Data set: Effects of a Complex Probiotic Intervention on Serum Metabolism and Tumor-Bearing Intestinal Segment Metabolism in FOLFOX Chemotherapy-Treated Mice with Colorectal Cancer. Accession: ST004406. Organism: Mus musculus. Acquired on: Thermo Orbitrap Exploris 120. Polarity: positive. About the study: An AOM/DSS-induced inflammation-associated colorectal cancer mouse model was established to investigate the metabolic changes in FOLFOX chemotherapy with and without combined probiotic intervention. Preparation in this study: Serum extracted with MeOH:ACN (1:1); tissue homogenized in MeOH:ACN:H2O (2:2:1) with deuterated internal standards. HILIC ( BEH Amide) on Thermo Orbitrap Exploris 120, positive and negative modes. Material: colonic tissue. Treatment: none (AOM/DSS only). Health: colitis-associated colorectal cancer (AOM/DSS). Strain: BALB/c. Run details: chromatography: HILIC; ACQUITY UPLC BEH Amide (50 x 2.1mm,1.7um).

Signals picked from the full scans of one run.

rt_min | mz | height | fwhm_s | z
2.84 | 147.168 | 3.5e5 | 12 | -
2.84 | 898.084 | 3.4e5 | 5 | 1
2.84 | 914.060 | 2.9e5 | 5 | 1
2.84 | 719.549 | 2.8e5 | 5 | -
2.84 | 185.139 | 2.8e5 | 4 | -
2.84 | 710.565 | 2.7e5 | 5 | 2
2.84 | 718.552 | 2.6e5 | 5 | 2
2.84 | 593.534 | 2.5e5 | 5 | -
2.84 | 657.042 | 2.1e5 | 5 | -
2.84 | 781.058 | 1.9e5 | 5 | -
2.84 | 406.009 | 1.8e5 | 3 | -
2.84 | 843.567 | 1.7e5 | 5 | 1
2.84 | 666.029 | 1.6e5 | 5 | -
2.85 | 120.048 | 2.3e6 | 11 | 1
2.85 | 314.136 | 2.0e6 | 3 | 1
2.85 | 188.175 | 1.5e6 | 17 | -
2.85 | 398.020 | 1.5e6 | 7 | -
2.85 | 398.033 | 1.5e6 | 8 | -
2.85 | 189.018 | 1.4e6 | 11 | 1
2.85 | 246.022 | 1.2e6 | 11 | -
2.85 | 330.010 | 1.1e6 | 8 | -
2.85 | 102.037 | 8.2e5 | 11 | -
2.85 | 273.006 | 6.6e5 | 9 | -
2.85 | 398.203 | 2.8e5 | 3 | -
2.85 | 291.016 | 2.7e5 | 7 | -
2.85 | 468.516 | 2.2e5 | 3 | 1
2.85 | 361.244 | 2.0e5 | 5 | -
2.85 | 129.139 | 2.0e5 | 11 | -
2.85 | 586.548 | 1.8e5 | 5 | -
2.85 | 179.118 | 1.7e5 | 18 | -
2.85 | 400.030 | 1.6e5 | 7 | -
2.86 | 204.995 | 1.7e6 | 11 | -
2.86 | 493.130 | 1.6e6 | 3 | 1
2.86 | 288.983 | 7.6e5 | 9 | -
2.86 | 276.101 | 5.8e5 | 3 | -
2.86 | 618.145 | 5.4e5 | 2 | -
2.86 | 148.097 | 4.9e5 | 4 | -
2.86 | 371.265 | 3.1e5 | 11 | -
2.86 | 202.107 | 2.3e5 | 2 | -
2.86 | 145.108 | 1.8e5 | 12 | -
2.86 | 686.011 | 1.6e5 | 4 | -
2.86 | 795.053 | 1.6e5 | 3 | -
2.87 | 243.101 | 1.3e6 | 3 | -
2.87 | 73.084 | 7.4e5 | 3 | -
2.87 | 143.118 | 7.4e5 | 4 | -
2.87 | 126.091 | 1.6e5 | 4 | -
2.87 | 325.162 | 1.6e5 | 4 | -
2.87 | 670.035 | 1.5e5 | 3 | -
2.88 | 265.070 | 7.7e5 | 4 | 1
2.88 | 233.113 | 6.0e5 | 2 | -
2.88 | 219.097 | 5.2e5 | 3 | -
2.88 | 241.079 | 4.2e5 | 3 | -
2.88 | 326.207 | 3.3e5 | 4 | -
2.88 | 200.077 | 3.1e5 | 3 | -
2.88 | 420.017 | 3.0e5 | 5 | -
2.88 | 420.001 | 2.8e5 | 5 | -
2.88 | 390.085 | 2.8e5 | 3 | -
2.88 | 435.976 | 2.6e5 | 5 | -
2.88 | 241.103 | 2.3e5 | 5 | -
2.89 | 278.117 | 1.0e6 | 3 | -
2.89 | 310.965 | 4.6e5 | 6 | -
2.89 | 245.972 | 3.4e5 | 6 | -
2.89 | 294.988 | 2.8e5 | 6 | -
2.89 | 352.124 | 2.3e5 | 3 | -
2.89 | 287.052 | 2.2e5 | 5 | -
2.89 | 371.229 | 1.8e5 | 3 | -
2.89 | 295.000 | 1.7e5 | 5 | -
2.89 | 158.972 | 1.5e5 | 6 | -
2.91 | 274.187 | 1.8e6 | 5 | 1
2.91 | 169.986 | 1.1e6 | 6 | -
2.91 | 316.186 | 9.7e5 | 3 | -
2.91 | 272.160 | 5.9e5 | 3 | -
2.91 | 97.076 | 5.5e5 | 13 | -
2.91 | 229.994 | 3.6e5 | 5 | -
2.91 | 222.059 | 2.5e5 | 5 | -
2.91 | 223.031 | 2.0e5 | 3 | -
2.91 | 332.956 | 2.0e5 | 5 | -
2.91 | 326.939 | 1.9e5 | 5 | -
2.91 | 316.982 | 1.7e5 | 4 | -
2.91 | 189.179 | 1.6e5 | 14 | -
2.92 | 83.060 | 1.9e6 | 13 | -
2.92 | 162.112 | 1.5e6 | 3 | -
2.92 | 119.118 | 1.5e6 | 4 | -
2.92 | 182.081 | 1.3e6 | 3 | -
2.92 | 112.087 | 1.0e6 | 8 | 1
2.92 | 106.086 | 7.8e5 | 4 | -
2.92 | 185.960 | 6.2e5 | 7 | -
2.92 | 103.094 | 5.6e5 | 4 | -
2.92 | 180.978 | 4.3e5 | 7 | -
2.92 | 188.128 | 4.2e5 | 6 | -
2.92 | 98.071 | 3.4e5 | 11 | -
2.92 | 121.099 | 3.3e5 | 5 | -
2.92 | 433.247 | 2.6e5 | 3 | -
2.92 | 101.107 | 2.3e5 | 5 | -
2.92 | 174.112 | 1.8e5 | 3 | -
2.92 | 111.091 | 1.6e5 | 15 | -
2.93 | 70.065 | 2.0e6 | 7 | -
2.93 | 141.066 | 1.0e6 | 3 | -
2.93 | 309.138 | 9.2e5 | 5 | 1
2.93 | 184.003 | 4.6e5 | 7 | -
2.93 | 145.133 | 4.3e5 | 5 | -
2.93 | 168.025 | 4.2e5 | 5 | -
2.93 | 274.274 | 3.8e5 | 18 | 1
2.93 | 299.118 | 3.8e5 | 3 | -
2.93 | 164.109 | 3.2e5 | 7 | -
2.93 | 104.992 | 2.4e5 | 9 | -
2.93 | 144.982 | 2.3e5 | 11 | -
2.93 | 247.004 | 2.0e5 | 3 | -
2.94 | 276.180 | 2.5e6 | 2 | -
2.94 | 318.191 | 6.1e5 | 2 | -
2.94 | 188.073 | 3.6e5 | 5 | -
2.94 | 170.063 | 2.4e5 | 3 | -
2.94 | 107.967 | 1.6e5 | 3 | -
2.95 | 246.145 | 1.4e6 | 3 | -
2.95 | 161.128 | 8.6e5 | 3 | -
2.95 | 206.077 | 3.5e5 | 4 | -
2.95 | 143.035 | 3.1e5 | 6 | -
2.95 | 315.092 | 2.7e5 | 5 | -
2.96 | 226.105 | 2.3e6 | 3 | -
2.96 | 85.030 | 2.1e6 | 3 | -
2.96 | 214.039 | 2.0e6 | 3 | -
2.96 | 198.061 | 1.9e6 | 3 | -
2.96 | 130.086 | 1.6e6 | 3 | -
2.96 | 145.049 | 1.6e6 | 3 | -
2.96 | 239.087 | 1.5e6 | 3 | -
2.96 | 408.242 | 1.5e6 | 3 | -
2.96 | 85.028 | 1.1e6 | 3 | -
2.96 | 255.065 | 9.2e5 | 3 | -
2.96 | 220.043 | 7.9e5 | 3 | -
2.96 | 100.113 | 7.8e5 | 3 | -
2.96 | 144.102 | 7.8e5 | 6 | -
2.96 | 216.072 | 5.9e5 | 3 | -
2.96 | 313.057 | 4.0e5 | 3 | -
2.96 | 200.103 | 3.3e5 | 4 | -
2.96 | 85.027 | 3.3e5 | 3 | -
2.96 | 286.114 | 3.1e5 | 3 | -
2.96 | 167.031 | 3.0e5 | 3 | -
2.96 | 237.181 | 2.8e5 | 4 | -
2.96 | 102.094 | 2.7e5 | 5 | -
2.96 | 123.941 | 2.6e5 | 3 | -
2.96 | 160.034 | 2.4e5 | 3 | -
2.96 | 167.054 | 1.5e5 | 9 | -
2.97 | 290.182 | 7.9e5 | 3 | -
2.97 | 245.124 | 6.7e5 | 3 | -
2.97 | 323.039 | 5.6e5 | 4 | -
2.97 | 329.032 | 5.4e5 | 4 | -
2.97 | 232.049 | 3.7e5 | 4 | -
2.97 | 287.117 | 3.2e5 | 5 | -
2.97 | 192.123 | 2.8e5 | 16 | -
2.97 | 307.063 | 2.8e5 | 3 | -
2.97 | 307.044 | 2.4e5 | 5 | -
2.97 | 100.111 | 2.3e5 | 3 | -
2.99 | 75.055 | 7.4e5 | 5 | -
2.99 | 201.934 | 5.6e5 | 5 | -
2.99 | 274.049 | 5.1e5 | 5 | -
2.99 | 134.117 | 4.6e5 | 5 | -
2.99 | 184.090 | 3.5e5 | 5 | -
2.99 | 225.207 | 3.5e5 | 18 | -
3.01 | 278.951 | 2.7e6 | 7 | 1
3.01 | 294.929 | 1.8e6 | 7 | 1
3.01 | 196.952 | 5.1e5 | 7 | -
3.01 | 350.896 | 4.8e5 | 7 | -
3.01 | 120.966 | 3.6e5 | 6 | -
3.01 | 416.864 | 1.8e5 | 9 | -
3.02 | 191.982 | 2.9e6 | 3 | -
3.02 | 376.929 | 2.1e6 | 5 | 1
3.02 | 119.118 | 1.5e6 | 8 | -
3.02 | 392.906 | 1.2e6 | 5 | 1
3.02 | 387.936 | 5.8e5 | 3 | -
3.02 | 183.005 | 5.3e5 | 3 | -
3.02 | 289.959 | 4.9e5 | 3 | -
3.02 | 193.998 | 4.6e5 | 4 | -
3.02 | 193.980 | 3.9e5 | 3 | -
3.02 | 572.883 | 3.9e5 | 4 | -
3.02 | 314.845 | 2.6e5 | 5 | -
3.02 | 810.608 | 2.6e5 | 4 | -
3.02 | 254.161 | 1.8e5 | 5 | -
3.02 | 345.925 | 1.8e5 | 3 | -
3.02 | 312.902 | 1.5e5 | 5 | -
3.02 | 101.107 | 1.5e5 | 7 | -
3.03 | 412.764 | 2.5e6 | 4 | 1
3.03 | 316.920 | 2.4e6 | 4 | 1
3.03 | 530.847 | 2.2e6 | 3 | -
3.03 | 472.785 | 2.0e6 | 3 | 1
3.03 | 218.943 | 2.0e6 | 5 | -
3.03 | 626.825 | 1.9e6 | 3 | -
3.03 | 180.871 | 1.9e6 | 5 | -
3.03 | 428.795 | 1.8e6 | 3 | -
3.03 | 568.783 | 1.7e6 | 3 | -
3.03 | 628.800 | 1.7e6 | 3 | -
3.03 | 140.047 | 1.7e6 | 3 | -
3.03 | 203.175 | 1.7e6 | 4 | 1
3.03 | 336.890 | 1.7e6 | 3 | -
3.03 | 666.760 | 1.6e6 | 3 | -
3.03 | 486.837 | 1.6e6 | 3 | -
3.03 | 274.852 | 1.5e6 | 3 | -
3.03 | 192.906 | 1.5e6 | 3 | -
3.03 | 530.826 | 1.4e6 | 3 | -
3.03 | 630.781 | 1.4e6 | 3 | -
3.03 | 474.764 | 1.3e6 | 4 | -
3.03 | 156.042 | 1.2e6 | 3 | -
3.03 | 238.913 | 1.2e6 | 3 | -
3.03 | 374.808 | 1.1e6 | 3 | -
3.03 | 414.897 | 1.0e6 | 3 | -
3.03 | 532.805 | 9.4e5 | 3 | -
3.03 | 632.761 | 8.6e5 | 3 | -
3.03 | 668.737 | 8.1e5 | 3 | -
3.03 | 670.718 | 7.2e5 | 3 | -
3.03 | 634.740 | 7.2e5 | 3 | -
3.03 | 474.906 | 6.9e5 | 5 | 1
3.03 | 570.760 | 6.8e5 | 3 | -
3.03 | 140.936 | 6.5e5 | 3 | -
3.03 | 488.835 | 6.2e5 | 3 | -
3.03 | 334.874 | 5.9e5 | 3 | -
3.03 | 510.741 | 5.8e5 | 3 | -
3.03 | 490.883 | 5.8e5 | 4 | -
3.03 | 770.674 | 5.5e5 | 3 | -
3.03 | 572.738 | 5.5e5 | 3 | -
3.03 | 434.867 | 5.3e5 | 2 | -
3.03 | 274.909 | 5.0e5 | 4 | -
3.03 | 388.860 | 5.0e5 | 3 | -
3.03 | 534.784 | 4.6e5 | 3 | -
3.03 | 356.855 | 4.4e5 | 3 | -
3.03 | 276.850 | 4.4e5 | 3 | -
3.03 | 454.832 | 4.3e5 | 3 | -
3.03 | 376.825 | 4.3e5 | 3 | -
3.03 | 526.772 | 4.1e5 | 3 | -
3.03 | 534.807 | 3.8e5 | 3 | -
3.03 | 166.950 | 3.7e5 | 3 | -
3.03 | 237.892 | 3.7e5 | 3 | -
3.03 | 376.806 | 3.6e5 | 4 | -
3.03 | 318.878 | 3.5e5 | 3 | -
3.03 | 294.879 | 3.4e5 | 3 | -
3.03 | 220.941 | 3.3e5 | 3 | -
3.03 | 194.905 | 3.3e5 | 3 | -
3.03 | 612.817 | 3.0e5 | 5 | -
3.03 | 122.924 | 3.0e5 | 3 | -
3.03 | 416.895 | 2.9e5 | 3 | -
3.03 | 336.852 | 2.7e5 | 3 | -
3.03 | 220.901 | 2.6e5 | 3 | -
3.03 | 193.961 | 2.5e5 | 4 | -
3.03 | 512.740 | 2.5e5 | 3 | -
3.03 | 152.022 | 2.3e5 | 3 | -
3.03 | 334.814 | 2.2e5 | 3 | -
3.03 | 375.803 | 2.2e5 | 4 | -
3.03 | 468.731 | 2.1e5 | 3 | -
3.03 | 98.926 | 2.0e5 | 5 | -
3.03 | 416.761 | 1.9e5 | 3 | -
3.03 | 293.858 | 1.9e5 | 4 | -
3.03 | 574.880 | 1.8e5 | 3 | -
3.03 | 189.967 | 1.8e5 | 5 | -
3.03 | 536.786 | 1.7e5 | 3 | -
3.03 | 77.928 | 1.7e5 | 3 | -
3.03 | 614.813 | 1.7e5 | 5 | -
3.03 | 334.919 | 1.6e5 | 6 | -
3.03 | 150.919 | 1.6e5 | 4 | -
3.03 | 492.881 | 1.5e5 | 4 | -
3.03 | 138.931 | 1.5e5 | 3 | -
3.03 | 411.876 | 1.5e5 | 4 | -
3.04 | 338.076 | 2.3e6 | 3 | -
3.04 | 636.718 | 6.8e5 | 4 | 1
3.04 | 672.696 | 5.5e5 | 3 | -
3.04 | 674.675 | 4.9e5 | 5 | -
3.04 | 476.763 | 4.8e5 | 4 | -
3.04 | 246.156 | 4.7e5 | 3 | -
3.04 | 772.656 | 4.2e5 | 3 | -
3.04 | 536.763 | 4.2e5 | 5 | -
3.04 | 138.919 | 4.0e5 | 6 | -
3.04 | 774.632 | 3.7e5 | 5 | 1
3.04 | 574.718 | 3.7e5 | 5 | -
3.04 | 112.896 | 2.8e5 | 5 | -
3.04 | 331.208 | 2.6e5 | 7 | -
3.04 | 512.719 | 2.5e5 | 4 | -
3.04 | 336.872 | 2.4e5 | 3 | -
3.04 | 178.863 | 2.1e5 | 3 | -
3.04 | 280.865 | 2.1e5 | 3 | -
3.04 | 550.676 | 2.0e5 | 4 | -
3.04 | 358.853 | 1.9e5 | 3 | -
3.04 | 141.913 | 1.8e5 | 17 | -
3.04 | 538.765 | 1.5e5 | 4 | -
3.04 | 712.636 | 1.5e5 | 5 | -
3.05 | 476.744 | 1.5e6 | 8 | -
3.05 | 414.743 | 1.4e6 | 8 | -
3.05 | 276.831 | 8.5e5 | 7 | -
3.05 | 478.742 | 6.9e5 | 8 | -
3.05 | 416.742 | 6.6e5 | 8 | -
3.05 | 378.786 | 4.6e5 | 7 | -
3.05 | 318.783 | 4.3e5 | 8 | -
3.05 | 182.888 | 3.9e5 | 3 | -
3.05 | 222.823 | 3.5e5 | 5 | -
3.05 | 454.698 | 2.4e5 | 8 | -
3.05 | 438.788 | 2.2e5 | 9 | -
3.05 | 224.821 | 2.1e5 | 3 | -
3.05 | 736.675 | 1.8e5 | 8 | -
3.05 | 374.750 | 1.8e5 | 7 | -
3.05 | 612.675 | 1.7e5 | 5 | -
3.05 | 184.885 | 1.7e5 | 3 | -
3.05 | 680.652 | 1.7e5 | 5 | -
3.05 | 714.609 | 1.7e5 | 6 | -
3.05 | 874.590 | 1.6e5 | 5 | -
3.06 | 232.841 | 2.7e6 | 7 | -
3.06 | 370.754 | 2.2e6 | 8 | -
3.06 | 86.909 | 1.6e6 | 4 | -
3.06 | 638.699 | 1.3e6 | 9 | -
3.06 | 376.787 | 1.1e6 | 7 | -
3.06 | 576.699 | 9.4e5 | 6 | -
3.06 | 640.698 | 8.0e5 | 8 | -
3.06 | 676.653 | 7.5e5 | 6 | -
3.06 | 373.133 | 7.2e5 | 3 | -
3.06 | 300.120 | 6.4e5 | 3 | -
3.06 | 514.699 | 6.2e5 | 8 | -
3.06 | 678.652 | 5.0e5 | 9 | -
3.06 | 578.697 | 4.9e5 | 9 | -
3.06 | 452.699 | 4.9e5 | 8 | -
3.06 | 538.742 | 4.1e5 | 7 | -
3.06 | 776.610 | 4.0e5 | 6 | 1
3.06 | 516.698 | 3.3e5 | 8 | -
3.06 | 738.654 | 3.2e5 | 8 | -
3.06 | 876.570 | 3.1e5 | 7 | 1
3.06 | 338.832 | 3.0e5 | 7 | -
3.06 | 838.612 | 3.0e5 | 6 | -
3.06 | 278.829 | 2.9e5 | 7 | -
3.06 | 740.654 | 2.8e5 | 7 | -
3.06 | 614.652 | 2.6e5 | 7 | -
3.06 | 840.612 | 2.2e5 | 9 | -
3.06 | 642.697 | 2.0e5 | 8 | -
3.06 | 540.741 | 1.9e5 | 7 | -
3.06 | 616.653 | 1.8e5 | 7 | -
3.06 | 334.190 | 1.7e5 | 3 | -
3.06 | 277.104 | 1.6e5 | 8 | -
3.07 | 284.064 | 8.2e5 | 2 | -
3.07 | 174.123 | 7.4e5 | 4 | -
3.07 | 255.145 | 6.4e5 | 16 | -
3.07 | 277.826 | 3.0e5 | 14 | -
3.07 | 322.187 | 2.6e5 | 3 | -
3.07 | 232.001 | 1.7e5 | 5 | -
3.09 | 237.003 | 2.8e5 | 3 | -
3.09 | 227.139 | 2.5e5 | 3 | -
3.09 | 145.108 | 1.9e5 | 18 | -
3.09 | 239.102 | 1.6e5 | 4 | -
3.10 | 162.112 | 1.9e6 | 3 | -
3.10 | 83.060 | 1.9e6 | 4 | -
3.10 | 161.092 | 1.1e6 | 3 | -
3.10 | 127.050 | 4.6e5 | 10 | -
3.10 | 188.128 | 3.8e5 | 5 | -
3.10 | 120.108 | 3.1e5 | 4 | -
3.10 | 120.097 | 2.7e5 | 11 | -
3.10 | 348.170 | 2.1e5 | 3 | -
3.11 | 286.105 | 1.0e6 | 3 | -
3.11 | 333.793 | 5.4e5 | 11 | -
3.11 | 191.102 | 4.1e5 | 3 | -
3.11 | 639.695 | 3.8e5 | 7 | -
3.11 | 477.739 | 3.5e5 | 7 | -
3.11 | 262.165 | 2.7e5 | 3 | -
3.11 | 677.651 | 2.4e5 | 9 | -
3.11 | 204.133 | 2.1e5 | 4 | -
3.11 | 267.014 | 2.0e5 | 3 | -
3.11 | 660.680 | 1.7e5 | 10 | 1
3.12 | 415.738 | 5.4e5 | 7 | -
3.12 | 354.779 | 3.7e5 | 9 | -
3.12 | 622.725 | 2.9e5 | 5 | 1
3.12 | 417.736 | 2.7e5 | 7 | -
3.12 | 229.154 | 2.5e5 | 16 | -
3.12 | 396.790 | 2.5e5 | 11 | -
3.12 | 577.695 | 2.4e5 | 7 | -
3.12 | 377.783 | 2.2e5 | 8 | -
3.12 | 641.694 | 2.2e5 | 9 | -
3.12 | 398.769 | 2.2e5 | 8 | -
3.12 | 300.132 | 2.0e5 | 4 | -
3.12 | 306.048 | 2.0e5 | 2 | -
3.12 | 560.725 | 2.0e5 | 7 | -
3.12 | 335.791 | 1.9e5 | 11 | -
3.12 | 739.652 | 1.6e5 | 5 | -
3.12 | 167.081 | 1.5e5 | 13 | -
3.13 | 218.138 | 1.4e6 | 3 | 1
3.13 | 298.813 | 9.8e5 | 11 | -
3.13 | 300.811 | 2.8e5 | 12 | -
3.13 | 274.151 | 2.5e5 | 4 | -
3.13 | 479.737 | 1.5e5 | 10 | -
3.14 | 151.144 | 2.6e6 | 3 | -
3.14 | 159.194 | 1.4e6 | 3 | -
3.14 | 114.031 | 5.7e5 | 3 | -
3.14 | 231.170 | 1.7e5 | 5 | -
3.14 | 236.149 | 1.5e5 | 3 | -
3.15 | 123.088 | 1.2e6 | 3 | -
3.15 | 83.120 | 7.4e5 | 3 | -
3.15 | 195.881 | 4.8e5 | 15 | -
3.15 | 167.244 | 4.7e5 | 3 | -
3.15 | 86.129 | 3.8e5 | 3 | -
3.15 | 317.819 | 1.8e5 | 10 | -
3.15 | 232.167 | 1.5e5 | 3 | -
3.16 | 177.087 | 1.0e6 | 3 | -
3.16 | 130.086 | 4.4e5 | 5 | -
3.16 | 252.998 | 2.7e5 | 3 | -
3.16 | 343.197 | 2.6e5 | 3 | -
3.16 | 260.124 | 2.4e5 | 3 | -
3.16 | 399.765 | 1.7e5 | 8 | -
3.16 | 419.224 | 1.5e5 | 6 | -
3.18 | 146.081 | 7.2e5 | 5 | -
3.18 | 131.118 | 6.3e5 | 7 | -
